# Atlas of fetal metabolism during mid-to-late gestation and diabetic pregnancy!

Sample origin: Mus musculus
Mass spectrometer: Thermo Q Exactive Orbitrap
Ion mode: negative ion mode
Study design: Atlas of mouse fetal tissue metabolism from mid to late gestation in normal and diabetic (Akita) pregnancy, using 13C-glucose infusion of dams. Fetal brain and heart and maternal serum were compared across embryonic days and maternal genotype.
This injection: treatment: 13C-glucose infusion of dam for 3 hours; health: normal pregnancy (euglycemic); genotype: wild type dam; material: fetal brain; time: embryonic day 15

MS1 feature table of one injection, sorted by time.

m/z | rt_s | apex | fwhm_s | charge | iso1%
93.0329 | 526 | 2.9e4 | 56 | - | -
605.1128 | 526 | 2.7e4 | 12 | - | -
254.0520 | 526 | 2.6e4 | 25 | - | -
318.9761 | 526 | 2.4e4 | 12 | - | -
255.0551 | 526 | 2.3e4 | 12 | - | -
282.0263 | 526 | 2.3e4 | 12 | - | -
156.0650 | 526 | 1.6e4 | 22 | - | -
139.9651 | 529 | 2.2e5 | 25 | - | -
444.0296 | 529 | 2.1e5 | 19 | - | -
140.0163 | 529 | 2.1e5 | 22 | - | -
140.0532 | 529 | 1.7e5 | 28 | - | -
407.1051 | 529 | 1.4e5 | 16 | - | -
103.0294 | 529 | 1.3e5 | 16 | - | -
182.9349 | 529 | 1.2e5 | 142 | - | -
351.0976 | 529 | 1.1e5 | 25 | - | -
303.0930 | 529 | 1.1e5 | 19 | - | -
347.0378 | 529 | 9.2e4 | 22 | - | -
149.0259 | 529 | 8.6e4 | 16 | - | -
140.0182 | 529 | 8.6e4 | 25 | - | -
140.0198 | 529 | 7.1e4 | 16 | - | -
302.0631 | 529 | 6.6e4 | 19 | - | -
867.0839 | 529 | 6.3e4 | 12 | - | -
161.0072 | 529 | 5.6e4 | 25 | - | -
276.0822 | 529 | 5.0e4 | 22 | - | -
448.1108 | 529 | 3.9e4 | 22 | - | -
231.0259 | 529 | 3.4e4 | 19 | - | -
464.0032 | 529 | 3.2e4 | 12 | - | -
350.0479 | 529 | 2.2e4 | 16 | - | -
492.1156 | 529 | 2.1e4 | 12 | - | -
217.9875 | 532 | 1.8e5 | 19 | - | -
246.0716 | 532 | 1.1e5 | 19 | - | -
274.1395 | 532 | 6.7e4 | 22 | - | -
362.0773 | 532 | 6.3e4 | 12 | - | -
295.9648 | 532 | 4.6e4 | 16 | - | -
184.9316 | 532 | 3.9e4 | 148 | - | -
207.0428 | 532 | 2.5e4 | 16 | - | -
105.9342 | 532 | 2.4e4 | 53 | - | -
94.9689 | 532 | 2.4e4 | 56 | - | -
379.0058 | 536 | 2.3e5 | 13 | - | -
400.9875 | 536 | 1.6e5 | 15 | - | -
297.9538 | 536 | 1.2e5 | 19 | - | -
163.0231 | 536 | 1.0e5 | 37 | - | -
322.0432 | 536 | 9.7e4 | 22 | - | -
334.0758 | 536 | 6.3e4 | 15 | - | -
260.1236 | 536 | 4.5e4 | 15 | - | -
194.9953 | 536 | 3.5e4 | 16 | - | -
203.0657 | 539 | 2.1e5 | 22 | 1 | 11
259.9692 | 539 | 1.9e5 | 22 | - | -
103.0020 | 539 | 1.5e5 | 22 | - | -
364.0632 | 539 | 1.4e5 | 12 | - | -
133.0053 | 539 | 1.3e5 | 22 | - | -
96.9569 | 539 | 1.2e5 | 12 | - | -
179.0448 | 539 | 1.1e5 | 19 | - | -
182.9872 | 539 | 1.1e5 | 66 | - | -
319.0348 | 539 | 1.1e5 | 15 | - | -
342.0552 | 539 | 1.0e5 | 15 | - | -
618.0003 | 539 | 1.0e5 | 12 | - | -
476.9819 | 539 | 9.7e4 | 12 | - | -
287.9934 | 539 | 8.4e4 | 22 | - | -
231.0171 | 539 | 7.9e4 | 22 | - | -
217.0448 | 539 | 7.8e4 | 19 | - | -
230.0137 | 539 | 7.6e4 | 19 | - | -
498.9647 | 539 | 7.2e4 | 15 | - | -
400.0394 | 539 | 6.8e4 | 25 | - | -
232.0205 | 539 | 6.3e4 | 15 | - | -
210.0063 | 539 | 5.3e4 | 19 | - | -
336.0678 | 539 | 5.2e4 | 12 | - | -
134.0093 | 539 | 4.9e4 | 22 | - | -
377.9197 | 539 | 4.0e4 | 19 | - | -
399.0691 | 539 | 3.4e4 | 12 | - | -
71.0121 | 542 | 2.4e5 | 12 | - | -
140.9156 | 542 | 2.3e5 | 19 | - | -
96.9786 | 542 | 2.1e5 | 15 | - | -
288.9953 | 542 | 2.0e5 | 25 | - | -
357.9455 | 542 | 2.0e5 | 22 | - | -
307.0056 | 542 | 1.9e5 | 22 | - | -
397.0772 | 542 | 1.7e5 | 22 | - | -
326.9870 | 542 | 1.3e5 | 12 | - | -
291.0109 | 542 | 1.1e5 | 12 | - | -
455.9223 | 542 | 1.1e5 | 19 | - | -
261.0364 | 542 | 1.0e5 | 15 | - | -
122.9052 | 542 | 7.8e4 | 22 | - | -
283.0283 | 542 | 7.3e4 | 28 | - | -
335.0996 | 542 | 7.0e4 | 19 | - | -
440.0316 | 542 | 6.4e4 | 22 | - | -
379.0667 | 542 | 6.2e4 | 19 | - | -
280.0118 | 542 | 5.6e4 | 31 | - | -
396.0800 | 542 | 5.3e4 | 15 | - | -
336.9981 | 542 | 5.1e4 | 15 | - | -
431.0346 | 542 | 5.0e4 | 25 | - | -
311.1671 | 542 | 4.5e4 | 38 | - | -
179.0714 | 542 | 4.0e4 | 19 | - | -
325.1827 | 542 | 3.9e4 | 34 | - | -
672.9346 | 542 | 3.6e4 | 12 | - | -
220.8821 | 545 | 2.3e5 | 15 | - | -
134.0323 | 545 | 2.3e5 | 12 | - | -
361.0112 | 545 | 1.8e5 | 15 | - | -
264.0375 | 545 | 1.7e5 | 22 | - | -
135.0360 | 545 | 1.7e5 | 19 | - | -
134.0105 | 545 | 1.6e5 | 22 | - | -
